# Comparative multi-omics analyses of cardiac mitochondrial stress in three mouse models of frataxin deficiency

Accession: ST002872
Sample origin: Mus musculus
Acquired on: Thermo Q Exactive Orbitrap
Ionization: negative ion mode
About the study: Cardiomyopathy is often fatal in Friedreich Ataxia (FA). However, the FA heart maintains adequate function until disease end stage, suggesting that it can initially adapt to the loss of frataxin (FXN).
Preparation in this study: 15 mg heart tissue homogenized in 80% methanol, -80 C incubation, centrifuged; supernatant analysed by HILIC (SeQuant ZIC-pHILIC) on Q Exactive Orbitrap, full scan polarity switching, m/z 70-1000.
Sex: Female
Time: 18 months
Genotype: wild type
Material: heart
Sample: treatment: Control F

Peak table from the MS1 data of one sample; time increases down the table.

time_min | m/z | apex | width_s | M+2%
10.25 | 153.067 | 2.0e4 | 11 | -
10.27 | 208.985 | 9.2e4 | 11 | -
10.27 | 190.014 | 7.8e4 | 138 | -
10.27 | 161.057 | 6.0e4 | 7 | -
10.27 | 128.046 | 5.9e4 | 29 | -
10.27 | 179.045 | 5.7e4 | 115 | -
10.27 | 315.093 | 5.2e4 | 9 | -
10.27 | 170.997 | 3.7e4 | 17 | -
10.27 | 116.972 | 3.6e4 | 8 | -
10.27 | 102.028 | 3.0e4 | 116 | -
10.27 | 243.062 | 2.8e4 | 7 | -
10.27 | 183.041 | 2.6e4 | 9 | -
10.27 | 110.001 | 2.3e4 | 9 | -
10.27 | 320.092 | 2.2e4 | 5 | -
10.27 | 192.958 | 2.2e4 | 10 | -
10.27 | 175.051 | 2.1e4 | 13 | -
10.27 | 170.082 | 2.0e4 | 10 | -
10.29 | 115.004 | 9.9e4 | 36 | -
10.29 | 191.056 | 9.1e4 | 20 | -
10.29 | 181.966 | 6.9e4 | 5 | -
10.29 | 218.030 | 5.0e4 | 18 | -
10.29 | 182.032 | 4.4e4 | 7 | -
10.29 | 112.023 | 3.9e4 | 10 | -
10.29 | 353.096 | 3.2e4 | 5 | -
10.29 | 121.041 | 2.5e4 | 8 | -
10.29 | 149.010 | 2.4e4 | 18 | -
10.29 | 204.030 | 2.3e4 | 12 | -
10.29 | 188.056 | 2.1e4 | 13 | -
10.29 | 244.985 | 1.9e4 | 5 | -
10.29 | 157.025 | 1.8e4 | 6 | -
10.31 | 323.079 | 1.4e5 | 7 | -
10.31 | 370.057 | 1.3e5 | 6 | -
10.31 | 304.070 | 1.2e5 | 7 | -
10.31 | 279.077 | 6.4e4 | 6 | -
10.31 | 335.050 | 5.2e4 | 5 | -
10.31 | 124.051 | 4.1e4 | 35 | -
10.31 | 327.056 | 3.7e4 | 5 | -
10.31 | 114.030 | 3.5e4 | 13 | -
10.31 | 89.003 | 3.3e4 | 13 | -
10.31 | 169.050 | 3.3e4 | 76 | -
10.31 | 135.895 | 3.1e4 | 9 | -
10.31 | 175.061 | 2.8e4 | 11 | -
10.31 | 234.098 | 2.5e4 | 15 | -
10.31 | 163.999 | 2.4e4 | 23 | -
10.31 | 249.149 | 2.1e4 | 8 | -
10.33 | 303.058 | 1.5e5 | 7 | -
10.33 | 771.061 | 4.8e4 | 7 | -
10.33 | 316.034 | 3.9e4 | 5 | -
10.33 | 322.082 | 2.7e4 | 7 | -
10.33 | 190.051 | 2.7e4 | 8 | -
10.35 | 278.056 | 1.0e5 | 6 | -
10.35 | 136.891 | 8.3e4 | 13 | -
10.35 | 260.044 | 6.3e4 | 7 | -
10.35 | 134.025 | 6.1e4 | 125 | -
10.35 | 152.046 | 4.2e4 | 46 | -
10.35 | 164.028 | 3.0e4 | 10 | -
10.35 | 211.001 | 2.3e4 | 6 | -
10.37 | 140.046 | 6.1e4 | 25 | -
10.37 | 154.025 | 4.2e4 | 5 | -
10.39 | 281.996 | 1.3e5 | 15 | -
10.39 | 394.102 | 6.9e4 | 17 | -
10.39 | 346.990 | 6.3e4 | 7 | -
10.39 | 166.014 | 4.8e4 | 126 | -
10.39 | 266.019 | 4.8e4 | 20 | -
10.39 | 192.030 | 3.7e4 | 80 | -
10.39 | 168.066 | 3.5e4 | 6 | -
10.41 | 89.027 | 9.7e4 | 19 | -
10.41 | 130.042 | 6.7e4 | 31 | -
10.41 | 93.972 | 5.0e4 | 4 | -
10.43 | 106.981 | 1.6e5 | 5 | -
10.43 | 999.608 | 8.1e4 | 18 | -
10.43 | 646.046 | 5.9e4 | 6 | -
10.43 | 112.023 | 3.0e4 | 14 | -
10.44 | 124.026 | 1.2e5 | 16 | -
10.44 | 123.982 | 8.7e4 | 9 | -
10.44 | 108.996 | 3.0e4 | 8 | -
10.46 | 135.045 | 1.5e5 | 516 | -
10.46 | 874.594 | 1.4e5 | 14 | -
10.46 | 112.040 | 1.2e5 | 27 | -
10.46 | 628.058 | 7.9e4 | 8 | -
10.46 | 216.087 | 7.5e4 | 11 | -
10.46 | 223.932 | 6.9e4 | 9 | -
10.46 | 128.002 | 6.0e4 | 16 | -
10.46 | 112.083 | 3.2e4 | 19 | -
10.46 | 536.998 | 3.0e4 | 11 | -
10.46 | 876.590 | 2.9e4 | 18 | -
10.48 | 937.101 | 1.5e5 | 8 | -
10.48 | 248.919 | 7.6e4 | 13 | -
10.50 | 114.936 | 1.3e5 | 92 | -
10.50 | 521.033 | 1.0e5 | 19 | -
10.50 | 411.983 | 9.4e4 | 6 | -
10.50 | 253.022 | 7.2e4 | 12 | -
10.50 | 97.125 | 3.2e4 | 8 | -
10.52 | 875.593 | 1.3e5 | 16 | -
10.52 | 124.343 | 1.2e5 | 12 | -
10.52 | 115.921 | 7.6e4 | 12 | -
10.52 | 98.036 | 7.4e4 | 35 | -
10.52 | 813.086 | 7.3e4 | 15 | -
10.52 | 83.234 | 4.7e4 | 12 | -
10.52 | 93.972 | 4.3e4 | 13 | -
10.52 | 83.233 | 3.3e4 | 14 | -
10.54 | 123.673 | 1.2e5 | 16 | -
10.54 | 938.100 | 1.2e5 | 18 | -
10.54 | 415.102 | 1.1e5 | 14 | -
10.54 | 101.061 | 1.1e5 | 8 | -
10.54 | 808.117 | 7.5e4 | 7 | -
10.54 | 139.004 | 7.4e4 | 564 | -
10.54 | 115.015 | 6.7e4 | 31 | -
10.54 | 753.073 | 4.0e4 | 12 | -
10.56 | 128.007 | 1.2e5 | 18 | -
10.56 | 81.953 | 1.2e5 | 11 | -
10.56 | 503.043 | 8.6e4 | 13 | -
10.58 | 291.131 | 1.5e5 | 9 | -
10.58 | 507.088 | 1.4e5 | 9 | -
10.58 | 113.989 | 8.7e4 | 68 | -
10.58 | 253.014 | 7.4e4 | 6 | -
10.58 | 189.030 | 6.9e4 | 36 | -
10.58 | 118.041 | 6.6e4 | 13 | -
10.58 | 106.977 | 2.8e4 | 13 | -
10.60 | 141.019 | 9.4e4 | 55 | -
10.60 | 112.055 | 7.9e4 | 15 | -
10.60 | 163.015 | 6.0e4 | 4 | -
10.60 | 138.056 | 4.8e4 | 34 | -
10.60 | 284.267 | 2.4e4 | 5 | -
10.62 | 292.058 | 9.4e4 | 12 | -
10.62 | 131.071 | 7.5e4 | 46 | -
10.62 | 200.997 | 5.8e4 | 7 | -
10.62 | 151.061 | 4.5e4 | 17 | -
10.64 | 101.072 | 4.7e4 | 14 | -
10.64 | 116.935 | 4.7e4 | 13 | -
10.64 | 151.026 | 4.2e4 | 12 | -
10.64 | 244.986 | 4.0e4 | 6 | -
10.64 | 115.051 | 3.9e4 | 7 | -
10.64 | 87.045 | 1.9e4 | 5 | -
10.66 | 227.065 | 8.4e4 | 10 | -
10.66 | 127.998 | 4.0e4 | 8 | -
10.66 | 125.900 | 4.0e4 | 8 | -
10.66 | 127.034 | 3.9e4 | 10 | -
10.66 | 404.556 | 3.9e4 | 11 | -
10.66 | 150.001 | 3.6e4 | 17 | -
10.68 | 433.113 | 7.4e4 | 10 | -
10.68 | 771.061 | 5.2e4 | 5 | -
10.68 | 572.079 | 4.6e4 | 12 | -
10.68 | 156.991 | 3.2e4 | 7 | -
10.70 | 343.124 | 1.5e5 | 14 | -
10.70 | 432.129 | 8.0e4 | 10 | -
10.70 | 184.061 | 7.1e4 | 83 | -
10.70 | 116.929 | 6.0e4 | 17 | -
10.70 | 112.015 | 5.3e4 | 21 | -
10.70 | 145.109 | 4.9e4 | 8 | -
10.70 | 142.020 | 4.4e4 | 17 | -
10.70 | 646.047 | 4.0e4 | 6 | -
10.70 | 181.091 | 4.0e4 | 34 | -
10.70 | 896.075 | 3.9e4 | 5 | -
10.70 | 140.046 | 3.7e4 | 13 | -
10.70 | 169.062 | 3.7e4 | 16 | -
10.70 | 270.101 | 3.5e4 | 8 | -
10.70 | 159.103 | 3.3e4 | 6 | -
10.70 | 256.236 | 3.3e4 | 23 | -
10.70 | 316.034 | 2.3e4 | 7 | -
10.72 | 425.568 | 8.4e4 | 17 | -
10.72 | 123.902 | 7.1e4 | 11 | -
10.72 | 152.018 | 7.1e4 | 28 | -
10.72 | 124.999 | 4.1e4 | 6 | -
10.72 | 273.000 | 3.9e4 | 28 | -
10.72 | 150.991 | 3.7e4 | 7 | -
10.72 | 257.176 | 3.7e4 | 19 | -
10.72 | 218.006 | 2.9e4 | 10 | -
10.72 | 117.039 | 2.8e4 | 11 | -
10.72 | 129.032 | 2.8e4 | 10 | -
10.74 | 912.130 | 1.1e5 | 7 | -
10.74 | 122.000 | 9.7e4 | 28 | -
10.74 | 312.999 | 6.2e4 | 8 | -
10.74 | 123.028 | 2.8e4 | 7 | -
10.74 | 177.032 | 2.6e4 | 11 | -
10.76 | 137.986 | 1.6e5 | 23 | -
10.76 | 208.986 | 1.5e5 | 22 | -
10.76 | 183.035 | 1.4e5 | 10 | -
10.76 | 406.120 | 1.2e5 | 6 | -
10.76 | 154.014 | 9.8e4 | 64 | -
10.76 | 137.892 | 8.5e4 | 23 | -
10.76 | 140.986 | 7.0e4 | 23 | -
10.76 | 174.041 | 6.3e4 | 22 | -
10.76 | 183.963 | 5.6e4 | 14 | -
10.76 | 326.065 | 5.5e4 | 6 | -
10.76 | 160.025 | 4.6e4 | 19 | -
10.76 | 166.072 | 4.3e4 | 38 | -
10.76 | 321.049 | 4.1e4 | 7 | -
10.76 | 194.906 | 3.9e4 | 6 | -
10.76 | 169.050 | 3.6e4 | 14 | -
10.76 | 290.088 | 3.5e4 | 5 | -
10.76 | 126.056 | 3.0e4 | 11 | -
10.76 | 233.030 | 3.0e4 | 17 | -
10.76 | 196.061 | 2.6e4 | 13 | -
10.78 | 181.966 | 1.5e5 | 17 | -
10.78 | 300.039 | 1.4e5 | 24 | -
10.78 | 80.965 | 1.0e5 | 7 | -
10.78 | 466.123 | 9.4e4 | 17 | -
10.78 | 170.997 | 8.1e4 | 25 | -
10.78 | 103.004 | 7.4e4 | 19 | -
10.78 | 305.064 | 7.0e4 | 21 | -
10.78 | 131.041 | 6.2e4 | 6 | -
10.78 | 297.972 | 5.7e4 | 12 | -
10.78 | 140.072 | 5.5e4 | 26 | -
10.78 | 128.040 | 5.2e4 | 12 | -
10.78 | 261.055 | 5.0e4 | 5 | -
10.78 | 216.993 | 4.0e4 | 15 | -
10.78 | 161.024 | 4.0e4 | 53 | -
10.78 | 192.051 | 3.6e4 | 13 | -
10.78 | 155.065 | 3.3e4 | 11 | -
10.78 | 289.002 | 3.0e4 | 6 | -
10.80 | 231.098 | 1.2e5 | 19 | -
10.80 | 214.996 | 8.7e4 | 22 | -
10.80 | 122.976 | 8.3e4 | 22 | -
10.80 | 809.096 | 7.8e4 | 10 | -
10.80 | 330.060 | 7.0e4 | 13 | -
10.80 | 245.114 | 6.8e4 | 7 | -
10.80 | 245.043 | 5.4e4 | 15 | -
10.80 | 244.023 | 5.0e4 | 13 | -
10.80 | 201.077 | 4.6e4 | 12 | -
10.80 | 204.015 | 4.5e4 | 21 | -
10.80 | 160.061 | 4.2e4 | 18 | -
10.80 | 210.983 | 4.0e4 | 17 | -
10.80 | 162.031 | 4.0e4 | 415 | -
10.80 | 206.030 | 3.9e4 | 22 | -
10.82 | 226.012 | 1.1e5 | 19 | -
10.82 | 258.065 | 9.5e4 | 10 | -
10.82 | 256.050 | 5.6e4 | 13 | -
10.82 | 263.035 | 5.2e4 | 23 | -
10.82 | 73.569 | 5.2e4 | 10 | -
10.82 | 190.035 | 5.0e4 | 19 | -
10.82 | 112.023 | 4.1e4 | 24 | -
10.82 | 250.986 | 3.6e4 | 7 | -
10.84 | 88.988 | 1.5e5 | 19 | -
10.84 | 95.025 | 1.5e5 | 17 | -
10.84 | 311.038 | 1.4e5 | 12 | -
10.84 | 73.570 | 1.3e5 | 11 | -
10.84 | 192.023 | 1.2e5 | 25 | -
10.84 | 142.998 | 1.1e5 | 19 | -
10.84 | 264.109 | 1.1e5 | 12 | -
10.84 | 169.020 | 1.1e5 | 11 | -
10.84 | 174.012 | 7.9e4 | 18 | -
10.84 | 168.914 | 7.8e4 | 16 | -
10.84 | 168.836 | 5.9e4 | 15 | -
10.84 | 89.027 | 5.8e4 | 15 | -
10.84 | 162.041 | 5.0e4 | 18 | -
10.84 | 220.082 | 4.5e4 | 10 | -
10.84 | 199.001 | 4.4e4 | 16 | -
10.84 | 260.089 | 4.1e4 | 8 | -
10.84 | 724.608 | 4.0e4 | 7 | -
10.84 | 231.045 | 3.9e4 | 7 | -
10.84 | 347.075 | 3.7e4 | 8 | -
10.84 | 137.940 | 3.7e4 | 22 | -
10.84 | 100.961 | 3.6e4 | 14 | -
10.84 | 243.098 | 3.5e4 | 13 | -
10.84 | 302.082 | 3.3e4 | 5 | -
10.86 | 132.043 | 9.2e4 | 12 | -
10.86 | 77.567 | 8.9e4 | 8 | -
10.86 | 135.945 | 8.4e4 | 19 | -
10.86 | 277.051 | 7.5e4 | 16 | -
10.86 | 425.049 | 6.8e4 | 8 | -
10.86 | 423.050 | 6.3e4 | 10 | -
10.86 | 130.014 | 6.2e4 | 23 | -
10.86 | 185.012 | 6.1e4 | 8 | -
10.86 | 211.931 | 5.3e4 | 11 | -
10.86 | 166.018 | 5.1e4 | 19 | -
10.86 | 280.955 | 5.1e4 | 7 | -
10.86 | 208.083 | 4.9e4 | 16 | -
10.86 | 121.041 | 4.8e4 | 19 | -
10.86 | 145.087 | 4.5e4 | 21 | -
10.86 | 558.064 | 4.3e4 | 16 | -
10.86 | 139.999 | 4.0e4 | 13 | -
10.86 | 77.566 | 3.5e4 | 8 | -
10.86 | 169.098 | 3.1e4 | 10 | -
10.88 | 720.060 | 1.6e5 | 12 | 49
10.88 | 209.934 | 1.2e5 | 11 | -
10.88 | 192.958 | 7.9e4 | 24 | -
10.88 | 158.040 | 7.6e4 | 16 | -
10.88 | 127.999 | 7.1e4 | 23 | -
10.88 | 217.083 | 6.8e4 | 13 | -
10.88 | 149.024 | 6.4e4 | 52 | -
10.88 | 174.947 | 6.3e4 | 8 | -
10.88 | 345.088 | 5.6e4 | 11 | -
10.88 | 178.072 | 5.4e4 | 12 | -
10.88 | 217.030 | 5.3e4 | 16 | -
10.88 | 183.006 | 5.3e4 | 16 | -
10.88 | 286.912 | 4.9e4 | 7 | -
10.88 | 75.022 | 4.8e4 | 13 | -
10.88 | 469.123 | 4.6e4 | 11 | -
10.88 | 678.096 | 4.6e4 | 10 | -
10.88 | 212.970 | 4.2e4 | 7 | -
10.88 | 192.030 | 3.2e4 | 21 | -
10.88 | 83.014 | 3.1e4 | 10 | -
10.90 | 254.882 | 1.3e5 | 10 | -
10.90 | 176.056 | 1.1e5 | 17 | -
10.90 | 877.156 | 1.1e5 | 6 | -
10.90 | 132.030 | 9.9e4 | 21 | -
10.90 | 339.063 | 9.6e4 | 10 | -
10.90 | 170.833 | 9.2e4 | 17 | -
10.90 | 348.087 | 8.8e4 | 12 | -
10.90 | 116.972 | 6.5e4 | 23 | -
10.90 | 362.103 | 5.9e4 | 13 | -
10.90 | 324.123 | 5.9e4 | 7 | -
10.90 | 116.046 | 5.4e4 | 10 | -
10.90 | 134.865 | 5.3e4 | 19 | -
10.90 | 172.830 | 4.9e4 | 13 | -
10.90 | 189.077 | 4.8e4 | 23 | -
10.90 | 208.061 | 4.7e4 | 130 | -
10.90 | 143.046 | 4.2e4 | 21 | -
10.90 | 212.928 | 3.5e4 | 6 | -
10.90 | 376.101 | 3.4e4 | 6 | -
10.90 | 344.146 | 3.2e4 | 6 | -
10.90 | 151.026 | 3.1e4 | 13 | -
10.90 | 138.982 | 2.8e4 | 16 | -
10.92 | 132.954 | 1.4e5 | 15 | -
10.92 | 237.124 | 1.1e5 | 18 | -
10.92 | 343.091 | 1.1e5 | 16 | -
10.92 | 252.884 | 1.0e5 | 10 | -
10.92 | 130.062 | 7.0e4 | 10 | -
10.92 | 327.087 | 6.6e4 | 13 | -
10.92 | 132.946 | 6.0e4 | 14 | -
10.92 | 282.065 | 5.4e4 | 12 | -
10.92 | 147.041 | 5.2e4 | 8 | -
10.92 | 246.057 | 4.9e4 | 14 | -
10.92 | 318.042 | 4.9e4 | 12 | -
10.92 | 146.867 | 4.8e4 | 8 | -
10.92 | 300.120 | 3.9e4 | 8 | -
10.92 | 144.870 | 3.8e4 | 8 | -
10.92 | 160.977 | 3.5e4 | 8 | -
10.92 | 152.936 | 3.2e4 | 13 | -
10.92 | 195.041 | 3.2e4 | 7 | -
10.94 | 92.928 | 1.5e5 | 14 | -
10.94 | 94.925 | 1.0e5 | 14 | -
10.94 | 132.868 | 9.2e4 | 17 | -
10.94 | 187.072 | 7.3e4 | 11 | -
10.94 | 74.023 | 7.2e4 | 11 | -
10.94 | 154.993 | 6.1e4 | 17 | -
10.94 | 152.872 | 5.7e4 | 8 | -
10.94 | 178.014 | 5.6e4 | 418 | -
10.94 | 272.007 | 5.4e4 | 7 | -
10.94 | 170.911 | 5.0e4 | 13 | -
10.94 | 171.006 | 4.9e4 | 14 | -
10.94 | 173.045 | 4.6e4 | 25 | -
10.94 | 389.039 | 4.4e4 | 8 | -
10.94 | 113.061 | 4.1e4 | 43 | -
10.94 | 404.104 | 4.0e4 | 15 | -
10.96 | 161.009 | 1.5e5 | 21 | -
10.96 | 421.035 | 1.5e5 | 12 | -
10.96 | 94.990 | 1.5e5 | 19 | -
10.96 | 132.900 | 1.2e5 | 23 | -
10.96 | 80.975 | 1.1e5 | 29 | -
10.96 | 140.012 | 1.0e5 | 7 | -
10.96 | 91.004 | 8.2e4 | 18 | -
10.96 | 158.046 | 7.3e4 | 415 | -
10.96 | 136.033 | 6.9e4 | 18 | -
10.96 | 150.019 | 6.6e4 | 58 | -
10.96 | 82.972 | 6.6e4 | 19 | -
10.96 | 293.099 | 6.6e4 | 7 | -
10.96 | 134.897 | 6.4e4 | 24 | -
10.96 | 387.041 | 5.9e4 | 8 | -
10.96 | 302.055 | 5.6e4 | 14 | -
10.96 | 216.087 | 5.2e4 | 28 | -
10.96 | 406.023 | 5.0e4 | 5 | -
10.96 | 188.093 | 4.2e4 | 16 | -
10.96 | 357.141 | 3.9e4 | 10 | -
10.96 | 163.004 | 3.4e4 | 19 | -
10.98 | 256.012 | 1.5e5 | 7 | -
10.98 | 254.015 | 1.5e5 | 8 | -
10.98 | 423.033 | 1.4e5 | 13 | -
10.98 | 72.009 | 1.3e5 | 12 | -
10.98 | 157.050 | 1.0e5 | 565 | -
10.98 | 191.056 | 7.6e4 | 404 | -
10.98 | 179.045 | 6.6e4 | 123 | -
10.98 | 138.031 | 6.6e4 | 21 | -
10.98 | 131.090 | 5.4e4 | 16 | -
10.98 | 209.067 | 5.3e4 | 16 | -
10.98 | 304.061 | 3.6e4 | 8 | -
10.98 | 155.010 | 3.4e4 | 10 | -
10.98 | 200.056 | 3.0e4 | 13 | -
11.00 | 281.027 | 1.6e5 | 10 | -
11.00 | 343.082 | 1.1e5 | 11 | -
11.00 | 406.011 | 1.0e5 | 8 | -
11.00 | 472.063 | 8.9e4 | 6 | -
11.00 | 198.008 | 6.9e4 | 20 | -
11.00 | 401.087 | 6.9e4 | 20 | -
11.00 | 314.064 | 4.4e4 | 6 | -
11.00 | 686.098 | 4.1e4 | 13 | -
11.00 | 414.119 | 3.5e4 | 8 | -
11.00 | 250.093 | 3.2e4 | 8 | -
11.02 | 409.051 | 1.1e5 | 7 | -
11.02 | 753.085 | 1.0e5 | 7 | -
11.02 | 236.077 | 8.1e4 | 10 | -
11.02 | 202.072 | 6.8e4 | 18 | -
11.02 | 384.030 | 6.4e4 | 12 | -
11.02 | 654.177 | 6.3e4 | 6 | -
11.02 | 169.062 | 5.5e4 | 4 | -
11.02 | 332.058 | 5.2e4 | 10 | -
11.02 | 116.983 | 4.5e4 | 28 | -
11.02 | 177.030 | 3.9e4 | 29 | -
11.02 | 201.113 | 3.9e4 | 37 | -
